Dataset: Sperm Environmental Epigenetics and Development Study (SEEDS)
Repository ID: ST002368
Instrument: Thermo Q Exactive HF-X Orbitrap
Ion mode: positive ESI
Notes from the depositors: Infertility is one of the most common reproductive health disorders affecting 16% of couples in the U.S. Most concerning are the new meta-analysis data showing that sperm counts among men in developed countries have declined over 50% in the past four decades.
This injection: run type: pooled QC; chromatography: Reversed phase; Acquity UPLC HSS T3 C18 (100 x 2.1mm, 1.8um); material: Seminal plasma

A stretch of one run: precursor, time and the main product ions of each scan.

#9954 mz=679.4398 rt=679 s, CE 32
69.3442 7
75.4240 7
264.7762 9
351.2146 100
386.7697 9

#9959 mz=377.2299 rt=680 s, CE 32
97.0824 5
359.2276 7
363.1387 8
377.2336 100

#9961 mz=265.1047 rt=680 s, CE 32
67.0544 2
81.0695 2
84.9595 2
95.0851 3
121.1006 1
123.1166 1
135.1164 2
202.9835 2
220.9942 3
227.9500 2
232.9952 1
237.9086 1
251.0066 2
265.1029 100

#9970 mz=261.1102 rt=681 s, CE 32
84.9600 63
135.0140 100
153.0243 96
168.9224 43
169.9259 29
186.9303 39
201.0448 69
203.9411 45
204.9403 56
214.9623 45
219.8729 31
220.8809 30
232.9726 31
233.1513 31

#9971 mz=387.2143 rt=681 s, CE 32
285.1509 8
317.1055 4
355.1874 66
369.1419 8
387.2201 100

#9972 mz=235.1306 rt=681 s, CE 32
72.9366 9
84.9596 23
87.0821 10
95.0855 10
145.0169 10
163.0284 18
175.1475 19
188.9671 12
189.0434 25
203.0537 15
206.9247 11
207.0530 30
217.1604 12
235.1283 100

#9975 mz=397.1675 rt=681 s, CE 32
56.9651 14
223.1020 6
259.1342 10
275.1309 6
277.1500 16
285.1563 5
303.1220 53
311.1318 7
321.1372 36
323.2196 5
329.1413 25
347.1503 35
365.1638 81
383.1745 100

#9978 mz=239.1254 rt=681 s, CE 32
225.0452 100

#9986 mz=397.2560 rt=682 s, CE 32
56.9651 15
223.1006 9
259.1383 9
267.1423 5
275.1324 8
277.1483 16
285.1612 9
303.1223 63
311.1313 8
321.1360 44
329.1424 22
347.1530 24
365.1636 62
383.1742 100

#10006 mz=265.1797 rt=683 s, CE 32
81.0700 20
91.0545 28
105.0701 32
117.0697 24
119.0853 21
131.0855 36
145.1015 22
187.1478 50
201.1637 35
205.1589 27
219.1754 43
229.1592 24
247.1690 72
265.1831 100

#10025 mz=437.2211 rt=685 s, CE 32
251.0934 4
269.1046 4
295.1210 8
313.1308 4
331.1980 5
349.2067 5
357.1697 3
375.1834 7
383.1919 4
390.2993 13
391.3050 10
401.2007 15
419.2094 32
437.2208 100

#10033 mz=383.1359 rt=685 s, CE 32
81.0705 51
85.0652 27
95.0858 31
105.0701 31
118.8886 27
265.0753 53
277.1485 35
302.7783 39
303.1312 88
321.1357 95
329.2497 76
347.1596 33
365.1636 100

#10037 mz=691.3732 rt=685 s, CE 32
59.8805 67
61.7754 86
126.4678 80
192.2776 100
544.8227 81

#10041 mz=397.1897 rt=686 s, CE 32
56.9649 5
223.1033 6
227.0704 4
259.1454 5
277.1507 9
303.1204 35
311.1322 5
321.1345 23
329.1420 13
347.1529 17
365.1618 44
379.1736 5
383.1748 65
397.1902 100

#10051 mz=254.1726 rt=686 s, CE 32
80.9479 28
81.0189 23
84.9600 39
94.0265 26
145.0997 16
222.1482 100
239.9455 17
240.9394 51
250.0136 20
254.1739 64

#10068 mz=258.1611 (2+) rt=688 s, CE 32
60.0810 24
69.0700 29
81.0699 31
85.0285 100
88.0395 58
95.0862 23
144.1017 17
148.5969 67
149.0977 17
155.6049 41
162.1133 19
162.6125 40
169.6201 41
428.2795 24

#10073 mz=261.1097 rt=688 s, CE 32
84.9595 58
117.0701 43
131.0859 55
135.0139 100
153.0241 48
169.9263 40
186.9296 48
201.0466 56
201.1639 53
204.9390 40
214.9622 39
232.9743 35
243.1034 59
247.0493 34

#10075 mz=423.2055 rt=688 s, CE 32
69.8960 11
223.1022 15
329.1463 43
347.1588 24
385.7924 11
385.9204 12
391.1794 100
399.1316 13
409.1898 35

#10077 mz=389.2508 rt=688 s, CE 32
81.0701 10
122.0275 10
301.1452 14
327.1326 10
353.1397 22
357.2030 67
371.1489 100

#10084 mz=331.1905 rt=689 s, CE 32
155.0851 12
159.0805 13
171.0805 13
173.0955 10
185.0975 8
203.1070 16
215.1064 8
217.1222 9
229.1237 10
237.1293 14
253.1592 9
295.1686 19
313.1795 61
331.1954 100

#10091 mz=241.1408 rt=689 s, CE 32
84.9599 14
99.0805 10
105.0341 20
182.9395 18
183.9123 100
201.9223 26
208.9872 12
209.1162 22
223.1289 14
223.1720 9
227.0258 22
227.0995 11
227.9374 28
229.0023 25

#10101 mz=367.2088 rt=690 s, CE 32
59.0492 7
80.9475 3
88.0006 3
100.9483 4
129.9721 3
349.1944 11
367.2072 100

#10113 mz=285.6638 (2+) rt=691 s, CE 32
84.9602 76
85.0287 29
95.0850 34
98.0598 32
130.0869 65
162.1133 64
234.1520 31
238.8727 31
254.0706 44
257.1059 70
271.1214 48
272.0774 100
285.6624 44
289.1221 44

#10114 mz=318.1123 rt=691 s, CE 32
55.9348 23
72.9370 21
90.9475 15
102.9478 16
128.9633 17
202.8748 34
218.8693 33
220.8839 32
282.1967 14
286.0848 100
299.2000 16
300.2056 38
304.0957 38
304.9427 13

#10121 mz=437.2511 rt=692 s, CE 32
72.0816 11
120.0809 17
290.2138 29
291.2126 95
336.2165 32
337.2206 100
359.9279 12
391.1858 15
391.3026 26
399.4892 11

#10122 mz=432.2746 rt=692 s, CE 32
237.7324 3
386.2741 5
390.2291 9
432.2733 100

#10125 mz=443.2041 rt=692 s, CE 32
51.4781 9
59.6009 8
64.4990 8
74.6410 11
92.5592 9
138.6329 9
158.7437 11
176.2529 10
193.4247 9
443.2010 100

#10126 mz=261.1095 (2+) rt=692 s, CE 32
84.9597 51
131.0840 31
135.0130 100
145.1006 31
153.0232 71
165.0903 34
186.9302 36
201.0426 57
201.1639 52
204.9372 58
214.9593 72
220.8814 43
232.9692 54
247.0508 30

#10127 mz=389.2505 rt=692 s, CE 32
319.1225 29
357.2023 91
371.1477 100

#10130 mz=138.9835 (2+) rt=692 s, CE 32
55.1460 69
59.8137 74
64.4487 74
108.7982 77
147.2777 100
170.1085 80
184.7223 84

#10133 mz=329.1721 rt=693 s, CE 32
67.9943 4
80.9477 4
84.9600 5
98.9841 19
144.9980 4
282.9382 7
294.9604 7
297.0475 4
329.1706 100

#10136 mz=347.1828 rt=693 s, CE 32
72.9366 2
113.9600 2
188.9161 4
219.8657 3
315.1934 4
329.1704 3
333.8474 2
347.1808 100

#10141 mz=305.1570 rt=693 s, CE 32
51.9404 8
67.9352 10
201.8652 12
202.8741 30
203.8790 10
218.8688 46
219.8759 15
220.8839 46
221.8848 5
234.8997 5
242.9057 6
290.9632 9
291.9374 4
305.1579 100

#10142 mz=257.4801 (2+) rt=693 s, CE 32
80.9480 9
84.9596 25
197.9230 8
200.9226 9
210.9482 9
216.9146 12
224.9198 23
227.4526 16
229.9279 8
236.4589 8
242.9304 100
243.0898 14
243.9361 18
260.9403 13

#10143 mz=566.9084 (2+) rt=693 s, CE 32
107.9550 44
184.0748 70
215.1622 40
304.4584 41
449.9048 56
467.9123 100
606.8146 46
654.8671 43

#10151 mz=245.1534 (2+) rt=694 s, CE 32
84.9598 24
85.0287 54
86.9901 19
183.9125 100
199.9428 29
201.9224 27
213.9590 40
217.9543 50
218.8666 34
220.8839 26
227.1807 18
231.0435 26
231.9688 28
368.2812 38

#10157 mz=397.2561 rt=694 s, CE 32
377.1729 3
379.1788 9
397.2526 100

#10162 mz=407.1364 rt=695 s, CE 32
131.0008 33
140.9849 14
170.9957 13
174.9921 13
184.0032 19
185.0107 100
189.0078 18
197.0123 14
199.0278 13
203.0213 51
209.0109 14
263.0579 42
371.1543 30
389.1387 98

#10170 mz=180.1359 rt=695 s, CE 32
69.9339 3
84.9598 100
87.9450 5
88.9528 7
100.9526 8
102.9694 11
103.9405 3
116.9863 17
117.9561 3
127.9573 3
134.9979 3
145.9671 3
149.0238 3
180.1378 14

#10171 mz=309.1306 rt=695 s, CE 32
72.9368 1
190.8740 1
206.8642 1
208.8833 2
218.8683 1
236.8776 1
262.8879 1
309.1302 100

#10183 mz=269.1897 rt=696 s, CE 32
84.9590 69
129.0699 34
139.0722 40
143.0865 51
159.1174 39
171.1149 38
175.0455 37
185.1325 100
193.0572 38
209.1314 34
210.9383 37
222.8999 72
240.9104 41
251.1818 85

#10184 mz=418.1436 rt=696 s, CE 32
55.9351 22
386.1243 30
400.1846 100

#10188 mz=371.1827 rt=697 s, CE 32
143.0004 31
322.9471 39
325.1964 26
353.1635 100

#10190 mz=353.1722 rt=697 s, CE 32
67.0545 3
99.9694 4
197.2000 4
266.9737 4
283.1317 9
299.1983 5
317.2095 9
335.2185 5
353.1701 100

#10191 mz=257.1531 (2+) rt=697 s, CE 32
55.0546 19
60.0811 22
67.0543 20
69.0700 24
81.0700 30
85.0285 100
88.0394 43
95.0858 32
147.5885 47
154.5967 44
161.6046 30
162.1124 90
168.6125 41
426.2675 24

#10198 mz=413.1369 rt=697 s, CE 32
142.9387 100
301.1414 5
303.1688 2
321.1722 3
395.2133 2

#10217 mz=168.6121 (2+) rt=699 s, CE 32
75.9355 12
76.9331 15
90.9486 30
91.9672 10
93.9357 31
94.9437 7
102.9482 10
106.9436 90
108.9593 100
118.9561 10
122.9391 13
134.9386 13
136.9539 19
154.9645 15

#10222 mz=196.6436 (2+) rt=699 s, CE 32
71.9292 10
72.9373 12
89.9399 22
104.9633 6
105.9349 70
117.9345 25
118.9427 10
119.9508 7
131.9497 33
132.9578 9
149.9612 100
150.9648 6
163.9760 15
167.9710 8

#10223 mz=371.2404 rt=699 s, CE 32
164.1014 23
202.8743 24
245.0838 21
301.1480 34
353.1645 100

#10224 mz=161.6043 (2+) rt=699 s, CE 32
56.9650 13
84.9598 100
96.9377 52
100.1121 17
103.9392 40
114.9484 26
115.0157 36
119.0856 12
127.0351 15
129.0307 31
130.9418 11
132.9576 17
133.0169 20
146.9736 30

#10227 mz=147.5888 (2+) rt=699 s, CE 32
72.9373 14
85.0290 16
86.0968 12
90.9477 12
91.0540 41
102.0913 23
103.0388 14
105.0702 100
119.0862 48
129.0700 14
130.0866 12
132.9576 19
133.0646 30
162.1123 30

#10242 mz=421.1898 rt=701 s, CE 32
165.0220 4
183.0335 5
239.0603 4
245.0874 3
265.0742 6
283.0857 5
301.1478 12
319.1589 4
339.1939 5
345.1727 3
353.1416 6
371.1529 33
389.1638 100
407.1718 14

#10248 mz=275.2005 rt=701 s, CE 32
84.9599 88
119.0857 41
131.0859 52
145.1026 64
159.1172 39
162.9675 69
183.1179 43
187.1119 41
215.1802 42
220.8852 43
229.0760 44
239.1749 41
257.1937 100
260.8985 46

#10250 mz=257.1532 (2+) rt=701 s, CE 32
69.0701 16
80.9482 13
84.9599 25
85.0286 21
125.0967 12
154.5972 15
162.1120 17
200.9227 14
210.9501 14
216.9141 19
224.9185 20
227.4544 19
242.9296 100
260.9432 14

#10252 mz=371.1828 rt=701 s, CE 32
69.9552 1
94.8670 1
97.0391 1
128.8787 1
280.9407 1
301.1437 3
353.1662 3
371.1802 100

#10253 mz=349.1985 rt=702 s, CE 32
81.0697 63
127.0763 72
199.9284 36
299.2061 43
313.1782 41
331.1917 100
335.1066 53

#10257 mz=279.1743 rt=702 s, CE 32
80.9470 4
84.9592 7
149.0231 21
181.1007 5
195.1179 6
197.1322 5
208.8829 4
223.1099 5
232.9251 8
233.0682 5
247.0103 4
251.1802 5
261.1608 16
279.1719 100

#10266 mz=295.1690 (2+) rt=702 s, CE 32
85.0281 32
177.8626 22
190.8732 35
201.8631 24
208.8843 79
218.8677 43
226.8918 30
236.8773 87
248.9021 50
250.8929 100
251.8670 26
254.8874 29
268.9029 52
281.9109 48

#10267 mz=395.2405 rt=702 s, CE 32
149.0731 3
239.1254 15
335.1657 4
359.1554 5
377.1674 36
395.2356 100

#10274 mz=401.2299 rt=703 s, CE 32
383.2252 2
401.2302 100

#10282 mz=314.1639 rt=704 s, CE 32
256.1580 3
264.1267 6
282.1375 69
300.0634 4
300.1478 100
314.1631 8

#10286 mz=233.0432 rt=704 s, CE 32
56.9654 5
84.9598 18
99.0807 10
100.9910 9
155.0379 27
171.0072 6
173.0488 81
183.0350 7
187.0000 8
189.0169 13
191.0591 16
201.0451 100
205.0106 17
219.0213 39

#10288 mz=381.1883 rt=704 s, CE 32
100.1115 11
182.0499 3
212.9909 2
250.1093 5
281.1928 5
299.1999 5
349.1949 4
381.1872 100

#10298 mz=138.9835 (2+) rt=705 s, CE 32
54.9006 96
56.7786 89
168.4431 100
224.3544 95

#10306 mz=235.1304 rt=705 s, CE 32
84.9606 15
140.8947 7
163.0290 10
179.1129 7
188.9186 8
188.9658 11
189.0469 14
202.8962 7
203.0586 6
207.0556 21
217.1230 8
220.9042 7
235.1290 100

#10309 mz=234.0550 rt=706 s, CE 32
55.9348 21
72.9369 24
84.9597 27
90.9477 27
102.9479 21
116.9640 17
143.9896 16
145.0501 95
156.0417 19
173.0499 18
174.0528 60
192.0629 17
202.0494 100
220.0312 30

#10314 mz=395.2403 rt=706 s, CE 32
200.8592 1
209.1163 3
237.1108 1
395.2439 100

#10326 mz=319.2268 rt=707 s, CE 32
67.9350 14
84.9378 14
131.0858 10
201.8664 15
202.8741 66
203.8793 18
216.8915 12
218.8682 67
219.8729 24
220.8843 100
234.9021 15
301.2150 38
302.7876 9
304.9421 32

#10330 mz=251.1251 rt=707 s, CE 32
56.9649 19
84.9600 34
98.9852 30
116.9840 23
139.0741 18
144.9588 20
161.0120 56
173.0110 65
188.9703 65
206.9798 100
213.0804 29
218.9800 51
219.0571 20
236.9934 85

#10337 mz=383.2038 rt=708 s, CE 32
88.2948 4
225.3025 4
229.0732 9
383.2053 100

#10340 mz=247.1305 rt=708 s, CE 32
84.9599 21
158.9279 16
171.0061 10
183.9132 10
184.9110 21
189.0175 20
203.0310 12
204.9348 11
215.0297 13
218.9540 11
219.0285 29
232.9282 23
233.0422 26
247.1289 100

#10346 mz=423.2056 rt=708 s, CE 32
56.9652 7
223.1018 8
283.1376 9
301.1508 12
303.1648 16
311.1255 8
329.1413 83
337.1479 7
347.1513 13
355.1567 13
373.1679 24
391.1789 100
409.1903 77
423.2090 17

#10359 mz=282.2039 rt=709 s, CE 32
250.1778 100
282.2038 62

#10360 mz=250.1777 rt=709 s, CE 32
250.0550 1
250.1779 100

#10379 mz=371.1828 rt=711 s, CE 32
304.9418 2
339.1688 4
353.1714 8
357.1914 6
371.1801 100

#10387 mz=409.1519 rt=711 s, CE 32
170.9944 21
174.9892 21
185.0126 24
185.0485 23
189.0056 26
225.0420 19
329.1451 17
333.1823 29
347.1346 28
359.1937 29
373.1468 26
377.1884 49
391.1492 100
395.2060 42

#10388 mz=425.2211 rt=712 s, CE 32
132.0113 8
183.0322 5
267.0286 5
300.1964 6
301.1499 5
304.2372 11
313.1458 13
331.1575 99
339.1629 10
349.1676 36
357.1748 17
375.1827 25
393.1949 100
411.2066 41

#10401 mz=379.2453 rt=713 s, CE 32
361.2358 8
379.2456 100

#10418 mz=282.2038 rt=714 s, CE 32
250.1776 100
282.2039 57

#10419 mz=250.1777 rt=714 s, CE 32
62.5401 1
250.1778 100

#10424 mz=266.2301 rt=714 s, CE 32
84.9598 3
219.8995 3
234.2042 100
237.9088 6
248.2218 5
251.9231 2
264.1268 2
266.2312 16

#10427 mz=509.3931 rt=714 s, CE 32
112.1058 13
250.1788 100
282.2037 62
289.7924 14

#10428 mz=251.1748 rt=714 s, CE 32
143.0013 54
161.0105 52
173.0121 100
206.9814 99
236.9923 56

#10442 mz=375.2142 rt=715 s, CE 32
357.1998 2
375.2143 100

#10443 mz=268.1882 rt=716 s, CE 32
222.8994 1
240.9108 1
250.1776 57
268.1886 100

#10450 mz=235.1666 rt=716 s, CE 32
84.9594 100
100.9927 34
121.1006 49
133.1016 33
163.0290 49
174.8971 32
175.1120 54
188.9691 32
189.0426 67
202.8979 38
206.9272 63
207.0530 81
217.1228 35
220.9025 31

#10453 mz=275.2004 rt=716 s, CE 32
81.0695 47
84.9595 49
91.0542 55
93.0703 31
95.0861 31
105.0695 95
119.0857 90
131.0849 34
133.1010 87
145.1009 34
147.1173 100
159.1168 80
161.1319 46
257.1914 32

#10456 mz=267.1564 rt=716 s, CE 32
84.9596 35
107.0863 25
181.0498 27
235.1306 100
235.2062 66
252.8974 36

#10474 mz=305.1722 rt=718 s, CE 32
51.9401 14
67.9349 17
84.9599 8
201.8662 26
202.8741 61
203.8799 19
217.8601 9
218.8684 86
219.8726 31
220.8845 100
230.8699 9
234.8985 14
276.8508 12
290.9597 20

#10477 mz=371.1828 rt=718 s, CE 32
90.0360 2
142.9775 2
283.1293 2
302.7854 2
304.9368 2
322.9574 2
345.1724 3
353.1714 6
357.1845 2
371.1808 100

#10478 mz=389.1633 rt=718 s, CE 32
56.9651 26
157.0172 19
183.0327 20
223.1037 30
237.1177 40
265.1126 30
283.1252 27
301.1511 43
319.1552 19
327.1650 55
345.1744 100
357.1995 53
371.1465 59
375.1857 43
